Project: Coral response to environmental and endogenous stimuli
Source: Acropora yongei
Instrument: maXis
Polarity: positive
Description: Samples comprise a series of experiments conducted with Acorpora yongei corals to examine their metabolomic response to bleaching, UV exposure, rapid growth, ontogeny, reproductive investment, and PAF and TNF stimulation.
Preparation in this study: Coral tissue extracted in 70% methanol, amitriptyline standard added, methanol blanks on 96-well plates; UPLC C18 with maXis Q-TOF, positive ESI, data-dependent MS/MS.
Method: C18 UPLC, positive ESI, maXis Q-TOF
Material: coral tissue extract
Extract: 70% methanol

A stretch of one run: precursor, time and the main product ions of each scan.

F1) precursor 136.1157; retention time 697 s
strong (>30%): 120.0825 121.0902 136.1133
medium (5-30%): 91.0545 92.0578 94.0679 95.0878 106.0660 107.0737 108.0817 115.0590 119.0704 119.0899 122.0923 134.1009
weak (<5%): 95.0704 104.0516 118.0757 121.8838 122.0597 122.9782 133.0894

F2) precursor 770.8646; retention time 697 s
strong (>30%): 226.9519 294.9368 362.9282 430.9122
medium (5-30%): 153.0514 158.9642 184.0771 185.0806 227.9522 239.9254 295.9528 363.9183 363.9486 403.9567 431.9489 498.9105 643.4524 768.6054 768.7625
weak (<5%): 699.1337 702.8649 728.8209

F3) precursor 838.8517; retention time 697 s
strong (>30%): 226.9534 362.9299 430.9164 498.9029
medium (5-30%): 90.9832 158.9696 270.9779 282.9335 294.9381 353.9120 363.9294 431.9312 432.9131 458.3231 480.9684 548.1940 566.8943 586.8661 608.8944 635.8973 653.2629 702.8683

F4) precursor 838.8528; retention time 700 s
strong (>30%): 226.9520 294.9406 362.9254 430.9159
medium (5-30%): 150.9700 158.9659 270.9800 295.9469 302.9822 336.9491 364.9241 365.8593 404.9315 431.9135 432.9048 472.9214 481.2500 498.8958 499.9080 524.8995 566.8838 567.9197

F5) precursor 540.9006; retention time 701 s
strong (>30%): 135.0044 200.9529 226.9538
medium (5-30%): 112.0156 129.9905 132.9878 158.9615 197.9795 201.9480 202.9986 243.9455 265.9611 266.9655 268.9658 270.9802 271.9966 348.9004 350.8211 361.1828 466.8733 539.1940 539.2633

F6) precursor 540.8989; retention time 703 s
strong (>30%): 135.0041 200.9535
medium (5-30%): 129.9923 134.0181 158.9591 184.8863 200.9905 202.0075 226.9507 235.1368 265.9554 268.9301 270.9806 283.2841 336.9275 337.9986 351.9106 357.2357 392.2024 473.3374 537.4398 539.3977

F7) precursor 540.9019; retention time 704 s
strong (>30%): 135.0030 200.9535 226.9540 539.2311
medium (5-30%): 129.9916 158.9627 202.9561 227.9478 239.9687 242.9301 265.9632 266.9753 268.9365 270.9605 341.1193 348.9004 415.8653 465.2322 491.2778 516.8196 538.6397 539.3143

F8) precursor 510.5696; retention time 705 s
strong (>30%): 508.5812
medium (5-30%): 128.1467 129.9893 135.0013 168.0118 230.9200 236.9039 238.9514 254.2855 265.9618 270.3155 270.9703 271.3308 314.3452 338.3864 343.2729 373.2353 463.1954 487.8520 488.5074 492.5445 493.5301

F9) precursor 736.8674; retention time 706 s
strong (>30%): 158.9633 226.9529 430.9143 634.8826
medium (5-30%): 134.9989 159.9667 174.9356 227.2811 270.9735 294.9413 363.9167 396.8943 464.8405 464.8844 472.8955 498.9099 665.4633 667.5493 701.4638 703.8799 704.9258 711.8487

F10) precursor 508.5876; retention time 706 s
strong (>30%): 508.5809
medium (5-30%): 128.9567 129.9906 158.9615 200.9565 209.0801 222.1826 230.9229 240.2605 243.2900 254.2822 258.2773 276.9256 283.3174 309.9570 476.2772 491.3703 492.5356 493.7952 506.2779 506.3853 506.5539

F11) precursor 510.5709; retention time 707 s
strong (>30%): 254.2828 492.5481 508.2361 508.5838
medium (5-30%): 196.9813 200.9534 226.9480 239.9642 242.2943 244.9844 255.2857 279.2883 282.3096 286.3077 287.3139 307.1077 357.1673 366.8950 391.0241 492.8222 504.5235 507.7785

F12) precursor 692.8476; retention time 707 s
strong (>30%): 226.9509 420.8838
medium (5-30%): 158.9687 200.9485 216.9209 218.9184 223.1385 228.9641 265.9640 284.9120 294.9267 309.2773 336.9236 338.9316 344.2133 354.8917 362.9310 368.2075 379.8810 394.8902 570.8660 623.3449

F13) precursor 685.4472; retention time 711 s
strong (>30%): 134.9987 158.9612 200.9500 218.9252 226.9528 229.0423 235.1270 247.1321 294.9419 333.9414 391.9255 411.1004 434.9087 459.2709 462.8762 473.0245 496.2696 530.8474 617.4755 642.4696 681.5658 682.4739

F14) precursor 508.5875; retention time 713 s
strong (>30%): 123.0590 129.9866 137.0154 158.9621 200.9497 243.9323 254.2882 258.3022 265.9642 282.3124 286.3091 298.9075 336.1778 372.1507 385.1739 387.8971 396.2036 447.2336 470.4651 493.5499 505.3902 506.3391

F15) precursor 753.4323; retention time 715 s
strong (>30%): 685.4290 686.4402
medium (5-30%): 175.9556 217.1211 226.9530 299.1524 336.9269 380.0363 424.7756 457.0094 468.3748 478.8993 542.8643 685.6335 687.4409 688.8178 706.7492 709.3868 711.3956 712.3816 712.4004 751.5189

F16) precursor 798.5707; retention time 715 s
strong (>30%): 136.1128
medium (5-30%): 136.0808 137.1160 169.0476 226.9554 354.9084 366.9103 378.9120 381.2088 430.9105 540.9000 685.4468 686.4443
weak (<5%): 139.1132 158.9711 184.0758 218.9195 336.9309 404.9125 502.7996 558.2033 760.8277

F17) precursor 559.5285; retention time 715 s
strong (>30%): 129.9869 135.0069 150.1299 150.9803 158.9647 200.9535 216.9244 218.9145 219.0343 220.0103 226.9514 235.1333 259.8916 270.9765 296.1550 351.8615 358.1459 410.8556 425.1284 510.4055 556.8500 557.4241

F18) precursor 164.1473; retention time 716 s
strong (>30%): 120.0825 134.0974 135.1052
medium (5-30%): 91.0579 106.0708 107.0731 108.0844 119.0571 121.0907 131.0832 134.8582 135.1611 136.1059 144.0985 145.0868 146.0966 147.0919 148.1121 149.1258 150.1208 162.1289
weak (<5%): 136.9299

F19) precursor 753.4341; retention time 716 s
strong (>30%): 685.4367 686.4395
medium (5-30%): 135.0084 200.9512 216.9312 265.9604 362.9299 368.9193 378.9092 446.9117 472.8748 498.9084 557.8664 570.8583 687.4319 709.3614 709.3807 710.3629 711.3541 711.3880 712.3798 741.8846

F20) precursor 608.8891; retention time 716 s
strong (>30%): 135.0059 200.9531 270.9784
medium (5-30%): 129.9849 132.9890 158.9632 226.9484 226.9727 227.9511 230.9234 242.9398 255.2261 268.9435 284.2969 309.0298 336.9297 360.0288 378.9169 381.9952 515.8889 588.0224 607.3618

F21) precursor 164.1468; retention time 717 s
strong (>30%): 120.0805 134.0969 135.1042
medium (5-30%): 94.0667 108.0848 121.0935 122.0924 123.0994 124.9100 132.0833 133.0730 133.0937 136.1075 146.1015 147.0881 148.1143 149.1202 164.1444
weak (<5%): 135.9141

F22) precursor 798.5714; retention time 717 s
strong (>30%): 136.1138 137.1165
medium (5-30%): 132.9697 135.0048 138.1342 184.0725 200.9526 218.9113 223.1273 226.9523 310.9004 310.9059 320.1484 362.9271 387.1938 420.8863 467.8207 624.8433 644.4711 686.4540 692.7899 795.6401

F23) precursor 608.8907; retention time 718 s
strong (>30%): 200.9546 226.9541 270.9780 336.9268 404.9129
medium (5-30%): 129.9850 135.0045 158.9645 227.9525 265.9626 268.9654 280.8979 337.9421 338.9693 362.9216 401.9410 404.9564 474.9154 515.9021 577.3625 583.2160 606.7833

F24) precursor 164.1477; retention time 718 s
strong (>30%): 134.0976 135.1040
medium (5-30%): 92.0650 103.0547 105.0400 106.0684 107.0730 107.0874 118.0642 119.0871 120.0813 121.0913 132.0738 136.1120 145.0816 146.0781 147.0997 148.1060 149.1174 150.0884 150.1299
weak (<5%): 151.1264

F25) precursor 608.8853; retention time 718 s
strong (>30%): 200.9521
medium (5-30%): 132.9877 135.0058 136.0088 158.9643 186.9019 197.9783 201.9571 226.9495 227.9470 242.9236 244.9626 265.9628 268.9401 268.9720 270.9738 271.9044 299.3176 336.9313 362.9185 378.9196 575.3778

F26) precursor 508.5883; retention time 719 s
strong (>30%): 120.8374 136.1156 137.0715 142.0556 158.9588 194.9392 219.9335 226.9540 230.9257 254.2849 258.2738 261.0767 265.1344 282.3067 292.8830 310.9244 314.3342 372.1897 381.2903 388.1252 492.5483 493.5691

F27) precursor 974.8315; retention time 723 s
strong (>30%): 226.9530 430.9169 498.9021 566.8849 634.8777
medium (5-30%): 158.9684 176.9399 200.9601 294.9369 296.9482 353.0851 362.9296 365.3318 505.7651 521.8967 564.9076 702.1099 722.7997 770.8182 770.8531 906.7973 906.8789

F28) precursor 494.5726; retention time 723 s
strong (>30%): 494.5681
medium (5-30%): 168.0718 179.0667 200.9601 216.9199 221.1169 226.9516 252.8761 270.3362 295.1368 359.1352 363.2048 381.3001 382.2995 403.3009 421.2821 422.8603 429.2645 429.2934 474.1534 478.4968 489.2395

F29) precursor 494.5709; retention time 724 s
strong (>30%): 494.5665
medium (5-30%): 150.1405 158.9623 210.0953 216.9201 226.9553 230.9392 244.2638 249.1903 265.1619 277.1488 284.2944 308.8803 357.1569 362.0113 380.9546 381.3120 385.1964 418.9166 428.2469 455.3076 492.3746

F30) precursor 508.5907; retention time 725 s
strong (>30%): 106.9522 129.9890 133.0252 158.9677 191.0670 226.9483 242.9406 249.1690 255.0456 258.2626 268.2886 289.1435 311.9202 328.7669 338.9043 348.8648 371.1484 372.1613 388.8492 462.3328 492.5601 505.4933

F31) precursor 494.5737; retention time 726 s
strong (>30%): 135.0553 200.9521 216.9204 226.9548 246.0840 266.1095 293.1748 337.1888 340.3940 357.1400 359.1624 376.8875 382.3004 451.2619 491.1265
medium (5-30%): 158.9649 219.2157 489.0338 489.6677

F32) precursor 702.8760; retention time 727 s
strong (>30%): 226.9532 294.9401 362.9301
medium (5-30%): 158.9621 227.9564 430.9168
weak (<5%): 127.8816 150.1260 159.9701 227.0004 252.9240 334.1475 408.8840 434.8973 435.2032 451.8958 466.2095 586.8716 654.8619 699.6503 700.3611 701.2831

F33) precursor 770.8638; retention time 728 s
strong (>30%): 226.9513 362.9249 430.9123
medium (5-30%): 158.9662 184.0781 227.9518 294.9397 363.9309 431.9016 498.8916 567.8978 634.8871 728.8168
weak (<5%): 123.0393 269.1351 295.9220 362.2476 413.2657 419.9696 431.9293 566.8986 638.8430

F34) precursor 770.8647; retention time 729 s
strong (>30%): 226.9518 362.9236 430.9105
medium (5-30%): 108.0821 158.9653 184.0750 227.9519 228.9544 231.0672 284.9935 294.9365 296.9436 318.9688 363.9335 364.9132 374.9003 431.9204 441.3017 446.8795 498.9012 566.8889
weak (<5%): 270.9724

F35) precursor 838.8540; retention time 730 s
strong (>30%): 226.9497 362.9237 430.9140 498.8973
medium (5-30%): 134.9983 158.9621 197.9763 227.9593 294.9429 363.9227 431.9082 436.9520 499.8899 499.9165 500.9030 544.8860 567.8766 634.8745 673.8137 691.7907 702.8884 808.7775

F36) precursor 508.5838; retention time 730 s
strong (>30%): 134.9983 254.2867 508.5805
medium (5-30%): 200.9521 216.9357 226.9683 230.9220 238.9595 246.9094 258.2858 270.9232 282.3224 286.3107 307.8605 327.2177 336.9367 371.1642 444.1407 447.1951 447.2919 451.1387 488.8261

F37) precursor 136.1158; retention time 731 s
strong (>30%): 120.0825 121.0887
medium (5-30%): 106.0655 106.0866 118.0683 119.0695 122.0909 134.0978
weak (<5%): 92.0552 93.0566 94.0672 103.0585 104.0491 107.0698 108.0780 115.1158 118.1116 121.9928 131.0802 134.0567

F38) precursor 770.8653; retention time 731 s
strong (>30%): 226.9497 362.9258 430.9075
medium (5-30%): 158.9641 184.0723 228.9667 294.9374 431.9321 437.1812 498.8899 498.9295 500.9101 642.4062 707.8484
weak (<5%): 200.9602 227.9559 296.9357 323.1591 505.0947 535.4462 582.8237 658.9265

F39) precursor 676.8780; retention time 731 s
strong (>30%): 200.9523 226.9466 270.9789 336.9285
medium (5-30%): 135.0056 150.1320 158.9613 174.9456 216.9183 227.9529 243.9353 268.9401 294.9314 327.1856 329.2335 362.9414 431.9125 447.9174 475.9152 630.4141 633.4859 674.7703

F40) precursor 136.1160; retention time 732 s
strong (>30%): 106.0656 120.0814 121.0894 134.0986 136.1135
medium (5-30%): 92.0500 104.0585 115.0522 122.0924 123.0970 133.0877
weak (<5%): 94.0675 104.0208 107.0567 107.0765 108.0784 118.0658 119.0728 119.0938 121.9998 122.0284 122.1239

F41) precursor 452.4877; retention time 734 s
strong (>30%): 452.4814
medium (5-30%): 90.9742 134.0203 135.0023 158.9590 178.9835 183.9645 195.1090 200.2024 226.9499 242.2668 256.2632 284.3031 291.1558 301.1284 302.1480 319.0058 371.1658 386.1873 393.1526 440.5305 450.1267

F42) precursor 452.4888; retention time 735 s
strong (>30%): 131.1653 158.9679 200.2020 226.9542 250.9994 256.2669 257.2842 390.1169 413.2567 450.3263
medium (5-30%): 90.9820 170.9970 188.9816 201.1997 229.2421 242.1775 258.2716 261.0166 303.1562 370.1207 385.1721 387.2018

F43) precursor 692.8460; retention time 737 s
strong (>30%): 158.9614 226.9538
medium (5-30%): 106.9542 200.9477 208.9747 216.9275 232.9091 268.9409 284.9122 329.2541 336.9303 338.9555 352.9026 352.9109 362.9321 428.2304 430.9196 447.9063 478.9325 489.8826 624.3228 689.4988

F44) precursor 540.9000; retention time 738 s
strong (>30%): 135.0033 200.9534
medium (5-30%): 129.9850 135.0316 158.9678 181.0478 192.1077 197.9720 201.9540 208.9195 226.9553 235.1493 242.9275 243.9366 270.9791 271.9873 282.3172 309.1313 310.9430 312.1549 327.1837 336.9133

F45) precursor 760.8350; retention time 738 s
strong (>30%): 216.9247 226.9534
medium (5-30%): 129.9918 158.9687 235.1340 276.9361 284.9214 285.9267 336.9262 353.9262 354.8902 354.9491 355.0803 362.9231 401.9395 404.9244 419.9181 420.8723 488.8926 537.3159 623.4849 646.7972

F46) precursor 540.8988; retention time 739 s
strong (>30%): 200.9527
medium (5-30%): 90.9782 129.9895 135.0042 136.0069 151.9721 158.9643 162.9459 197.9664 226.9542 243.9391 265.9622 270.9779 310.9290 315.2321 317.2032 334.8234 358.3279 380.9575 534.3077 537.5789 539.3430

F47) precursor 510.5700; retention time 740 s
strong (>30%): 254.2904 508.5851 510.5655
medium (5-30%): 57.0405 140.9552 154.1536 158.9618 193.0882 199.1694 200.9569 202.9933 256.2923 270.3127 278.2060 282.3208 333.2158 339.2186 362.9386 492.5568 508.3050 508.3858 508.5249

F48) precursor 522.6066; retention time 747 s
strong (>30%): 135.0063 136.1139 140.9649 226.9523 228.9577 267.1226 270.3164 271.1449 271.3284 273.0686 298.9370 319.9246 325.0890 371.2476 379.2625 393.1934 413.2733 435.9202 465.2595 475.3629 520.3155 520.5652

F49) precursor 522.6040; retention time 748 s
strong (>30%): 158.9652 173.0799 181.0852 197.0796 200.9551 204.9828 226.9547 242.2826 279.1593 338.1965 366.9113 481.2596 520.5667
medium (5-30%): 164.9308 290.9050 298.9192 335.2349 342.9490 343.1333 359.2248 520.3871 520.6025

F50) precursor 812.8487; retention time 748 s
strong (>30%): 150.1286 226.9542 540.8865
medium (5-30%): 129.9827 147.0929 151.1287 200.9427 212.0897 227.9541 265.9686 270.9738 404.9169 406.9531 430.9208 469.9235 474.9341 542.9273 572.0950 605.8813 610.8851 613.1628 652.9082

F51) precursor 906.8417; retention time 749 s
strong (>30%): 226.9527 362.9281 430.9130 498.9073 566.8907
medium (5-30%): 129.9850 158.9611 200.9569 261.9143 268.9500 270.9839 294.9434 363.9365 431.9134 516.8795 582.8365 634.8799 768.6285 770.8618 807.9623 839.6804 906.8532

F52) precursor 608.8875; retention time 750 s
strong (>30%): 200.9539 270.9795
medium (5-30%): 90.9763 129.9873 134.9990 158.9635 197.9719 202.9876 226.9516 228.9559 243.9553 265.9588 266.9698 268.9316 268.9794 272.9762 297.2152 335.1476 336.9331 374.8988 430.9229 447.0885

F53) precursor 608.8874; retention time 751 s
strong (>30%): 200.9543
medium (5-30%): 129.9919 132.9904 135.0020 136.0093 150.1304 179.0691 226.9515 242.9236 243.9429 247.1675 249.1897 251.1413 265.9668 267.9817 268.9504 270.9778 311.0835 313.1790 367.0717 510.2094 573.3290

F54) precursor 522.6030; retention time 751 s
strong (>30%): 522.5975
medium (5-30%): 123.0420 136.0116 158.9619 175.0387 176.9767 184.9732 200.9598 221.1076 226.9502 230.9356 243.9336 265.9688 270.2703 271.3084 282.2839 298.9125 331.1230 365.1563 385.1776 395.2002 489.2475

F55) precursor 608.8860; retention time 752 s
strong (>30%): 200.9530 226.9539 270.9760 336.9255 404.9161
medium (5-30%): 109.1031 135.0027 158.9644 197.9692 202.9621 265.9608 271.9913 334.9145 337.9406 342.2640 380.9886 401.9903 430.9091 472.8946 484.8378 576.8176 582.8594

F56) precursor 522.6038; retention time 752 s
strong (>30%): 522.5983
medium (5-30%): 121.9781 129.9782 135.0041 158.9656 173.1141 200.9597 213.9430 226.9560 250.0040 263.1203 270.3095 313.1262 334.0482 339.1746 346.9818 366.2028 404.9124 464.5251 473.5156 507.2826 520.6053

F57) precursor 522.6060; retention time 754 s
strong (>30%): 90.9746 150.1283 158.9682 159.9675 183.0622 187.1153 200.9498 226.0806 226.9485 230.9361 247.9540 385.2207
medium (5-30%): 123.0489 174.9470 270.9583 299.3641 316.2017 326.9110 336.9141 355.2837 404.9294 520.5823

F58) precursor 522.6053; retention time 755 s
strong (>30%): 135.0042 158.9655 162.9439 200.9478 226.9374 226.9585 230.9181 232.9457 236.9019 252.9144 305.2014 306.1443 361.2355 374.2875 375.2044 385.1746 410.9388 477.2573 497.2754 505.3360 519.9123 520.6158

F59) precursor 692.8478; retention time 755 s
strong (>30%): 158.9658 226.9501 270.9768 352.9053 362.9331 430.9165
medium (5-30%): 216.9230 276.9369 338.9630 354.8827 404.9168 421.1028 421.9135 422.8836 431.1596 447.3886 447.9149 480.0090 484.1470 558.7946 622.5441 690.4009

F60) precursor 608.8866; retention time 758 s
strong (>30%): 200.9530
medium (5-30%): 129.9907 135.0005 158.9660 201.9549 226.9568 230.9264 243.0980 243.9365 251.1758 265.9618 268.9568 270.8724 270.9771 301.2151 312.9781 334.9726 336.9283 349.2244 362.9265 378.9207 606.4405

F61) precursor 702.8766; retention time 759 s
strong (>30%): 226.9520 362.9264
medium (5-30%): 158.9650 227.9551 294.9397 430.9112 498.9058
weak (<5%): 135.0034 295.0260 315.9277 351.1340 352.8927 364.9340 365.8134 385.9133 404.2988 427.1663 431.9054 450.8529 566.8791 570.7902 637.8931

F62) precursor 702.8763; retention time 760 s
strong (>30%): 226.9514 362.9270
medium (5-30%): 158.9657 294.9390 430.9058
weak (<5%): 90.9797 158.0167 198.9525 200.9477 227.9531 228.9573 270.9728 296.9397 310.9174 363.9319 364.9305 394.0679 403.9784 472.8992 498.9002 505.1941 638.5814

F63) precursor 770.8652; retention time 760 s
strong (>30%): 226.9514 362.9272
medium (5-30%): 158.9670 227.9518 270.9717 294.9390 430.9119 498.8959
weak (<5%): 137.0552 151.1239 159.9715 228.9641 362.9866 364.9303 420.8755 431.2518 499.8984 521.2302 582.5222 634.8917 643.8123 702.4647
